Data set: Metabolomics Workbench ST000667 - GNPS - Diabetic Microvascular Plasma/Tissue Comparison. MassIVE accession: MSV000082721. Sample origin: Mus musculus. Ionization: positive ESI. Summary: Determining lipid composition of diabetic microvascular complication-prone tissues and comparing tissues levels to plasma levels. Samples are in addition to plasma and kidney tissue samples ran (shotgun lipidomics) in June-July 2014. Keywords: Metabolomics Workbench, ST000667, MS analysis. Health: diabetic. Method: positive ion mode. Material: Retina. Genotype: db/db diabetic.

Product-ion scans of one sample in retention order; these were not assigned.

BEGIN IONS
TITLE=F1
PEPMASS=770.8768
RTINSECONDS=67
59.063 20
770.877 100
END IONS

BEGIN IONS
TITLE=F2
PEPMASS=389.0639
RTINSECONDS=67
116.968 28
134.979 4
195.035 100
329.006 5
371.055 19
389.062 6
END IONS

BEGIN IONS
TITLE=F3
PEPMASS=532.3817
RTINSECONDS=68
89.061 2
121.062 2
133.086 5
147.080 2
165.090 4
177.110 3
209.117 3
233.187 4
277.216 9
321.234 3
403.227 12
491.175 9
515.353 41
532.382 100
END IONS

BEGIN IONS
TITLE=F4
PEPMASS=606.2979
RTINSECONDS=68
120.058 5
162.955 4
172.978 2
264.168 3
288.246 21
367.197 5
385.272 3
386.214 2
386.226 3
496.192 35
526.419 4
547.221 29
550.262 3
606.295 100
END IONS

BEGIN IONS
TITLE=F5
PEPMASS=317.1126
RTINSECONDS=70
118.919 3
119.085 4
154.926 5
172.950 5
196.915 4
196.952 14
214.964 14
241.268 2
256.965 32
274.974 19
282.253 13
300.242 4
300.265 9
317.112 100
END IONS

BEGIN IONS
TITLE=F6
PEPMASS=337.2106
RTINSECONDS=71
59.063 100
201.049 5
216.949 14
279.099 9
337.209 19
END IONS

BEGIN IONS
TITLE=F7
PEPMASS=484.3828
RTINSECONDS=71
89.061 8
133.085 12
175.017 4
177.110 9
185.187 8
208.954 8
327.196 17
355.199 8
410.926 8
411.269 28
434.250 8
466.991 10
467.356 62
484.382 100
END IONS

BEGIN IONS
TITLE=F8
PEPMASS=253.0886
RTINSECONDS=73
59.063 46
116.968 71
134.978 7
152.990 4
195.036 100
253.090 10
END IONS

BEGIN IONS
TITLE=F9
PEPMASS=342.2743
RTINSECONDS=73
59.063 100
239.234 10
301.140 49
301.167 3
307.266 22
324.258 4
325.247 5
325.274 11
342.275 72
END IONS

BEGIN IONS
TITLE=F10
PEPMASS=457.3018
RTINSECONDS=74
59.062 21
216.950 11
232.984 8
252.910 8
256.964 22
293.008 12
316.981 6
336.963 26
337.187 8
337.207 11
374.962 4
396.986 10
397.209 6
457.305 100
END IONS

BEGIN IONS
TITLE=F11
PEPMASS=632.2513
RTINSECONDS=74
93.011 4
119.086 4
202.978 4
208.952 4
318.920 4
320.921 4
377.052 8
455.103 18
495.132 28
573.178 100
614.894 76
615.223 39
632.251 10
END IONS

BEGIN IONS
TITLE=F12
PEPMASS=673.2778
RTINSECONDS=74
59.063 28
156.073 1
504.963 3
671.112 4
673.281 100
END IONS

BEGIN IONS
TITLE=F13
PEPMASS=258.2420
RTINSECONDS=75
57.073 4
62.062 2
71.088 2
72.047 2
98.975 2
157.019 3
212.237 7
217.018 16
230.247 49
240.231 20
240.267 3
258.243 100
END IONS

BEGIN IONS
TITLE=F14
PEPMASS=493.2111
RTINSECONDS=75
59.065 2
119.086 11
184.070 5
232.981 3
308.111 5
364.169 12
372.886 2
375.130 16
375.143 12
391.019 8
415.156 36
420.222 15
476.287 18
493.214 100
END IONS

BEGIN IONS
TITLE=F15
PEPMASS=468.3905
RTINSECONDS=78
89.059 14
127.120 6
177.106 7
181.100 4
243.139 4
274.268 23
274.283 9
283.174 100
390.276 16
415.319 48
451.356 39
468.388 48
END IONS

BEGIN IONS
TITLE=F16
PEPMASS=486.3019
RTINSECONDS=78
59.060 2
101.026 2
123.118 7
145.052 6
187.095 5
235.093 7
244.156 37
383.113 7
468.990 12
486.304 100
END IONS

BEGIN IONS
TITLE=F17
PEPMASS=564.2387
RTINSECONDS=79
119.094 7
133.062 7
279.123 7
413.197 38
503.184 100
521.198 19
521.221 35
564.246 89
END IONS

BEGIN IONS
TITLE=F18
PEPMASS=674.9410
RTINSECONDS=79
59.062 54
133.083 5
674.939 100
END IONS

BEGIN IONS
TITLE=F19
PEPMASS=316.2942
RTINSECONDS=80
58.067 8
59.063 100
83.086 3
109.102 5
240.268 25
253.198 3
258.240 7
263.237 6
281.214 3
281.252 8
299.263 22
END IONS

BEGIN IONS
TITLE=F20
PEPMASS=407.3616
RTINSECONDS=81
123.117 11
150.049 4
207.036 6
208.033 9
223.064 12
224.060 14
268.228 10
281.046 4
282.056 5
298.090 7
300.065 4
334.273 30
390.114 3
407.362 100
END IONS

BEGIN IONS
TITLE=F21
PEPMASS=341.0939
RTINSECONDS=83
152.053 16
158.996 11
167.083 5
214.962 8
229.036 5
229.052 3
243.118 6
280.979 4
341.096 100
END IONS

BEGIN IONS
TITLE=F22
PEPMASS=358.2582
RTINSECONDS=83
100.077 7
165.062 3
193.124 4
221.118 5
256.965 6
281.210 5
300.289 100
309.206 14
341.095 29
END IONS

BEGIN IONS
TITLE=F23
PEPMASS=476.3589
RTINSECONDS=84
364.171 7
376.259 100
418.299 4
END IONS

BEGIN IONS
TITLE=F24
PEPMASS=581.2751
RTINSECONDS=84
59.063 10
195.041 5
298.959 6
396.963 7
416.954 7
458.892 4
461.163 11
479.167 4
479.191 6
521.153 14
581.279 100
END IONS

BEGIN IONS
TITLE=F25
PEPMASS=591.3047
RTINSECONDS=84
59.063 16
122.067 4
133.085 18
165.094 13
221.142 5
248.204 6
291.231 7
292.234 17
336.265 5
448.261 14
531.353 5
573.401 10
574.403 66
591.307 100
END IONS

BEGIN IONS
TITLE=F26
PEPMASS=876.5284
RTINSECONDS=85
201.114 13
255.142 4
313.236 14
313.254 3
401.210 11
401.224 2
601.328 10
713.442 11
736.177 6
741.213 7
772.206 5
841.497 9
859.495 13
876.535 100
END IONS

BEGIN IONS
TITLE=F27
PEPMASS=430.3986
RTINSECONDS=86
59.063 59
287.179 5
308.031 21
327.069 11
328.078 34
370.121 28
430.396 100
END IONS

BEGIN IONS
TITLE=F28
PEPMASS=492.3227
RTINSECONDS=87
251.045 37
298.266 7
300.290 22
307.112 34
363.168 71
363.200 4
419.232 42
419.272 7
475.299 100
492.327 18
END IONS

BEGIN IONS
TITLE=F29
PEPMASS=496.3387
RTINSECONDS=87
184.073 82
300.288 3
301.292 7
302.297 12
478.324 3
496.336 100
END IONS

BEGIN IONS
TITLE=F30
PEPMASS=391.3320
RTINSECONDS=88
71.090 2
121.100 3
123.117 11
140.144 2
149.024 38
195.033 12
196.037 4
197.037 3
300.233 4
318.243 62
330.932 4
330.963 2
355.295 4
391.330 100
END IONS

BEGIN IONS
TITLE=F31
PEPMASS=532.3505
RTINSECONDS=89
71.090 4
85.104 3
133.087 10
195.124 6
239.145 7
338.249 6
391.269 25
435.369 84
451.949 5
452.389 100
532.350 31
END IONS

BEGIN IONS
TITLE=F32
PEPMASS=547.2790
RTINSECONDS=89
59.064 19
121.064 2
133.081 3
184.072 4
192.107 2
247.206 6
253.142 2
335.263 3
383.141 4
427.012 5
445.149 3
529.372 21
530.381 13
547.278 100
END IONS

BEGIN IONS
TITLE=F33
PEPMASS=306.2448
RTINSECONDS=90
55.056 10
57.074 30
85.103 8
113.059 14
121.034 100
145.119 11
186.008 9
219.175 20
219.189 13
227.203 31
235.180 24
271.204 28
289.215 46
306.246 64
END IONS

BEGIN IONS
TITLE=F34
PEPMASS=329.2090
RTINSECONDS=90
59.062 9
98.984 34
129.067 6
162.927 3
171.078 28
175.167 6
187.112 65
213.131 18
269.189 16
329.211 100
END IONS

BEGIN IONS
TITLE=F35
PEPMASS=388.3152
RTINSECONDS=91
59.065 27
129.056 21
177.113 12
267.167 22
268.163 38
285.169 39
286.174 26
304.180 12
328.080 16
329.086 48
371.134 100
371.233 26
371.303 28
371.323 24
END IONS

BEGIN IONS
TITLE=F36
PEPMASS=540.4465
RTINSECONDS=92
89.060 5
133.084 9
177.113 10
221.135 5
300.290 16
327.200 36
437.197 22
445.175 4
458.362 8
523.224 15
523.275 6
523.418 25
538.757 4
540.443 100
END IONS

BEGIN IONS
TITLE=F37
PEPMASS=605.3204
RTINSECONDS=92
59.063 7
195.033 2
217.015 22
237.092 2
393.034 3
411.044 23
425.157 2
442.322 5
442.337 1
443.176 2
547.267 3
587.045 3
588.164 2
605.320 100
END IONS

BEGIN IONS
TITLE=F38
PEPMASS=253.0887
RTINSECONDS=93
59.063 39
114.954 3
116.968 77
134.979 7
195.036 100
253.090 13
END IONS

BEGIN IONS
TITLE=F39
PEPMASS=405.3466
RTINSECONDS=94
123.115 10
266.221 4
302.981 2
332.258 30
388.314 3
405.349 100
END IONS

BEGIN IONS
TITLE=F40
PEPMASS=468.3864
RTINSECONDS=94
89.057 9
133.083 16
177.113 30
195.044 10
195.128 14
217.914 15
283.174 85
426.199 5
451.362 11
468.380 100
END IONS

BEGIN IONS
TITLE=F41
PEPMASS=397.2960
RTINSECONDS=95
59.065 8
101.061 4
149.021 25
150.028 8
216.949 82
234.956 13
256.963 100
256.979 14
271.157 25
274.974 17
295.039 21
379.310 4
380.205 13
397.300 71
END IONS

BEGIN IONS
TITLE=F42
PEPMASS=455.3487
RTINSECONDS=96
59.064 28
128.957 7
149.019 7
195.035 16
274.947 6
313.266 10
314.274 93
335.055 15
353.952 11
373.208 100
393.011 8
394.989 32
395.060 11
455.355 76
END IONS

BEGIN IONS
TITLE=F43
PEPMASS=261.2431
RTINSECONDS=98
98.939 9
98.977 100
140.002 20
141.035 17
158.994 45
159.030 17
159.999 14
160.010 12
160.038 17
177.005 12
201.043 54
201.066 17
219.055 18
220.052 15
END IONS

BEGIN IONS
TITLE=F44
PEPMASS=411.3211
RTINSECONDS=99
59.064 3
217.018 100
351.220 16
411.323 9
END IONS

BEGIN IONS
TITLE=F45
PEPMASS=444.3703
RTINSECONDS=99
59.062 2
85.029 11
250.172 12
367.293 5
386.218 2
427.295 10
427.319 8
444.367 100
END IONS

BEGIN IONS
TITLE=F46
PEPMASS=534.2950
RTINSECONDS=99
104.108 5
162.952 3
195.039 7
449.188 4
475.211 11
478.267 6
534.300 100
END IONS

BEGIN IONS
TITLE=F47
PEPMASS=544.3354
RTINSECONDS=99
146.982 7
339.287 13
339.309 2
367.193 4
485.248 11
485.263 29
544.331 100
END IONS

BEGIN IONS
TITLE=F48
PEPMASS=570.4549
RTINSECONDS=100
133.087 5
177.111 8
195.033 5
368.182 4
371.220 11
371.239 3
376.247 12
376.283 4
526.181 9
535.146 4
553.257 4
553.420 19
568.631 3
570.452 100
END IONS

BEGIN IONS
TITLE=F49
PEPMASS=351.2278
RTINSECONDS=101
59.062 1
67.054 1
81.072 1
128.952 1
149.025 4
149.137 5
157.144 3
166.896 1
250.999 3
334.271 2
351.227 100
END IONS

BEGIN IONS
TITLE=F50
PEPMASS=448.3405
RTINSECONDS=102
59.064 16
116.971 43
171.105 13
195.040 67
196.037 36
211.052 19
221.142 19
253.091 62
254.090 65
368.192 18
389.268 95
413.291 52
430.882 77
448.337 100
END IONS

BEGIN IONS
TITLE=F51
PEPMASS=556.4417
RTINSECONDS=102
89.060 5
133.085 5
177.107 4
362.311 2
362.337 2
371.226 14
371.268 2
415.274 4
498.283 3
498.350 5
512.160 2
539.413 19
539.444 3
556.439 100
END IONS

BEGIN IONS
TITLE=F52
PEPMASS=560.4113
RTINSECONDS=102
89.063 6
133.086 4
165.088 3
207.141 6
261.213 2
305.244 11
334.981 3
403.251 5
497.235 7
501.241 7
543.389 28
543.409 10
560.408 100
END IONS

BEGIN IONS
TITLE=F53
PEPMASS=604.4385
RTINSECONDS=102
133.087 3
177.129 16
207.097 7
240.266 8
261.219 13
263.167 29
305.253 12
326.340 8
447.267 8
492.245 4
531.298 5
542.260 6
587.416 37
604.440 100
END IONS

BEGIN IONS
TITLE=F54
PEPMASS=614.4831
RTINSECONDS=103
89.061 1
127.149 1
133.087 6
265.164 5
326.332 4
415.254 13
420.380 4
529.185 4
552.127 4
552.187 3
570.232 1
597.452 25
614.485 100
END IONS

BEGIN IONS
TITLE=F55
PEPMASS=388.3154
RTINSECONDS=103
59.063 44
101.062 3
129.060 22
259.188 12
317.281 4
371.204 2
371.227 10
371.287 14
371.322 30
388.312 100
END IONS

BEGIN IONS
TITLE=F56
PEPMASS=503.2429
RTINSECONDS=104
105.073 18
119.085 58
296.951 6
338.999 9
383.167 32
397.161 20
442.970 28
503.243 100
END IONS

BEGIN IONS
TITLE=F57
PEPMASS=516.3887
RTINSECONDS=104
89.058 4
133.085 5
209.123 4
238.087 3
261.224 3
271.147 2
305.241 4
305.254 7
327.293 4
349.277 3
359.204 24
499.362 45
499.410 2
516.389 100
END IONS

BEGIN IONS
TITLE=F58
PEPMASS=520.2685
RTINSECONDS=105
105.072 16
119.047 5
119.087 15
133.067 5
249.113 18
326.343 5
369.174 5
383.182 6
397.168 5
503.239 100
520.267 5
END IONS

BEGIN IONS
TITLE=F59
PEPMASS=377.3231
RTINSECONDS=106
98.977 5
123.119 5
196.918 4
214.955 6
256.965 100
274.974 31
292.988 5
316.985 5
317.024 3
335.045 4
340.777 3
END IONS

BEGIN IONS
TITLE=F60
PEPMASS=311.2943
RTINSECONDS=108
59.063 11
95.090 14
98.973 14
109.100 22
146.875 29
148.887 40
161.100 36
165.167 18
167.088 12
221.122 35
232.984 54
250.993 75
294.205 61
311.291 100
END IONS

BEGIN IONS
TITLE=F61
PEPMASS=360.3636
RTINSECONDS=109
91.053 1
105.032 9
119.086 29
136.932 3
163.074 40
240.266 11
277.954 2
342.331 7
343.158 5
346.852 4
360.362 100
END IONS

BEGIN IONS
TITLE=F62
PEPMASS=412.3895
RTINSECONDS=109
59.063 72
148.888 6
149.024 4
175.024 5
217.016 32
218.022 31
232.987 12
293.000 8
395.224 5
395.319 5
412.387 100
END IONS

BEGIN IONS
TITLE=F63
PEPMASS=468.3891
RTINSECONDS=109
89.061 9
133.085 8
177.109 4
195.030 3
213.221 2
257.247 8
283.174 32
283.196 5
301.278 3
328.223 5
451.363 75
468.386 100
END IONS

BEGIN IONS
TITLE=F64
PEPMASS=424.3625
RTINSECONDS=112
57.074 4
71.088 4
89.061 11
111.128 3
133.087 16
155.010 14
177.113 6
230.250 4
239.147 26
253.252 3
407.254 40
407.336 100
424.358 66
END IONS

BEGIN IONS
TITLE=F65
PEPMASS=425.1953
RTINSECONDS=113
89.067 2
155.010 7
156.963 2
175.919 1
195.040 5
195.122 1
239.135 2
239.151 6
244.893 1
364.964 2
407.326 18
408.263 12
408.346 13
425.194 100
END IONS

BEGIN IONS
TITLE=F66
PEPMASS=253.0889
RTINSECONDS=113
59.063 39
88.938 3
116.968 76
134.979 6
152.990 3
195.037 100
253.092 8
END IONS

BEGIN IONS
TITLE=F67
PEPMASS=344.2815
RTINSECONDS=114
58.068 25
71.089 4
152.060 6
153.070 5
174.993 5
212.240 4
215.025 7
233.035 7
256.227 8
268.299 100
284.222 8
302.230 15
327.002 4
327.076 98
END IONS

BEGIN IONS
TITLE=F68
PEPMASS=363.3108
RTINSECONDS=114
59.062 20
89.060 5
152.065 5
195.038 4
242.941 13
242.991 42
251.047 100
259.034 22
302.993 9
303.149 5
346.283 5
END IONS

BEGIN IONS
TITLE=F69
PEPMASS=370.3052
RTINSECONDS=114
59.065 64
91.049 2
197.162 3
267.267 4
311.284 4
335.300 27
352.325 4
353.245 4
353.283 16
353.304 15
370.307 100
END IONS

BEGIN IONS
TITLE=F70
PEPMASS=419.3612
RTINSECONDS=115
95.087 1
121.034 2
123.117 5
149.023 7
256.962 2
280.224 12
298.949 8
298.974 4
338.961 4
346.268 20
419.362 100
END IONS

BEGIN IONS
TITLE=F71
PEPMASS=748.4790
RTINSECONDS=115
183.101 9
201.116 8
273.167 11
313.239 35
401.212 13
473.273 12
513.339 24
532.324 8
642.240 9
645.182 10
688.322 58
713.429 17
731.495 16
748.479 100
END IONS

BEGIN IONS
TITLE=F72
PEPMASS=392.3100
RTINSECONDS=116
59.065 3
98.972 8
149.025 9
149.029 3
150.027 8
196.043 6
208.949 5
221.176 3
262.180 18
271.941 33
276.190 14
289.953 16
374.311 6
392.314 100
END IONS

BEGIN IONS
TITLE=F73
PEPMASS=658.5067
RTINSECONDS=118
89.061 2
133.086 4
177.112 3
415.256 2
451.214 29
459.275 14
523.205 2
532.328 6
554.321 6
597.432 2
641.267 4
641.316 4
641.484 11
658.506 100
END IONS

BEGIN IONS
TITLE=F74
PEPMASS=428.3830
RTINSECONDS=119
59.063 51
97.100 2
184.037 2
271.158 3
309.279 9
334.081 9
335.083 38
411.167 2
428.378 100
END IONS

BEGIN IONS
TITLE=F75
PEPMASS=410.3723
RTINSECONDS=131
59.063 40
59.085 1
115.075 1
149.023 19
167.038 2
279.167 2
309.182 2
393.199 5
393.227 8
410.372 100
END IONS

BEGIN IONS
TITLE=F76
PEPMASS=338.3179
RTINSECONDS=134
59.063 100
217.020 4
280.094 6
315.212 3
321.257 5
338.315 29
END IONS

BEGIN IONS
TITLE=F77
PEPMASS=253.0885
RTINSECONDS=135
59.063 39
88.938 3
116.968 65
134.978 5
195.036 100
253.089 15
END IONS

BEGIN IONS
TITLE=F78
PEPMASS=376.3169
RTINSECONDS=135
120.983 31
123.113 8
130.086 32
207.986 100
209.118 30
243.119 43
341.283 13
359.269 79
END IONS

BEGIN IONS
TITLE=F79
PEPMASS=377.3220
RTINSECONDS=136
81.074 12
123.117 29
172.944 12
195.036 18
201.041 12
207.977 9
256.967 100
274.979 16
295.195 76
313.203 50
317.187 90
336.217 20
336.246 16
340.772 24
END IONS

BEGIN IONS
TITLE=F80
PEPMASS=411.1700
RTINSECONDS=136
217.017 100
310.169 6
327.079 13
328.182 4
369.122 4
411.173 8
END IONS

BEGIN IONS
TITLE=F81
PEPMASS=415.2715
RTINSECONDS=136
295.193 100
313.204 49
331.216 5
355.217 21
373.226 8
END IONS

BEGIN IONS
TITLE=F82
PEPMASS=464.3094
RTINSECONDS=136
223.065 7
292.300 36
390.309 5
429.081 10
446.299 16
464.311 100
END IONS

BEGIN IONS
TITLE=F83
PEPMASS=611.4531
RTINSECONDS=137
295.193 100
313.203 43
331.214 5
355.220 10
373.222 4
501.287 3
551.432 94
569.442 17
611.451 16
END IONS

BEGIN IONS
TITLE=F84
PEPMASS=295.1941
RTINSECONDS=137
56.967 2
71.956 1
116.969 7
134.979 1
158.053 1
195.035 11
196.040 1
199.028 1
225.110 1
237.082 16
237.107 1
251.125 1
279.159 1
295.195 100
END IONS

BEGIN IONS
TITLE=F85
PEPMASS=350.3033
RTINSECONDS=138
59.057 5
59.072 4
71.088 4
85.105 3
89.060 23
89.066 3
95.094 3
151.097 60
161.083 2
333.237 6
333.304 28
350.299 100
END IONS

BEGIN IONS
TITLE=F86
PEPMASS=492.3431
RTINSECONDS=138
86.098 2
125.001 2
163.018 1
195.040 2
235.082 1
251.049 4
307.112 8
363.173 16
419.236 8
433.269 5
434.267 2
475.298 17
490.751 3
492.343 100
END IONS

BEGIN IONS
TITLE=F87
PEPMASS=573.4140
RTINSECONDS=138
59.063 3
116.966 6
195.033 4
256.974 8
295.192 4
317.189 20
453.182 87
471.198 45
513.191 8
513.207 6
513.225 9
531.202 3
537.103 5
573.410 100
END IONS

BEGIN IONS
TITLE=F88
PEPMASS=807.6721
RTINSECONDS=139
295.198 41
313.207 34
491.203 10
551.414 31
551.435 100
569.445 29
687.346 28
687.401 27
747.372 22
747.407 12
747.438 12
747.469 12
771.648 16
807.660 16
END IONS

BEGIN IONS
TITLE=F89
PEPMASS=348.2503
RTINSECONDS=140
113.060 11
119.084 6
313.265 8
331.175 3
331.271 5
348.250 100
END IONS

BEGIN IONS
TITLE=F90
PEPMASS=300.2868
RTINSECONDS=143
57.073 5
62.062 11
83.088 8
130.936 8
149.137 10
240.005 10
244.069 5
259.066 13
282.280 18
283.176 29
283.223 11
283.265 36
283.290 5
300.286 100
END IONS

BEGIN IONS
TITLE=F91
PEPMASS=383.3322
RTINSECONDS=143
59.061 3
81.073 2
112.922 1
157.103 2
161.092 2
163.152 2
211.151 2
218.980 4
279.232 2
301.212 10
324.326 23
325.283 6
346.768 1
383.331 100
END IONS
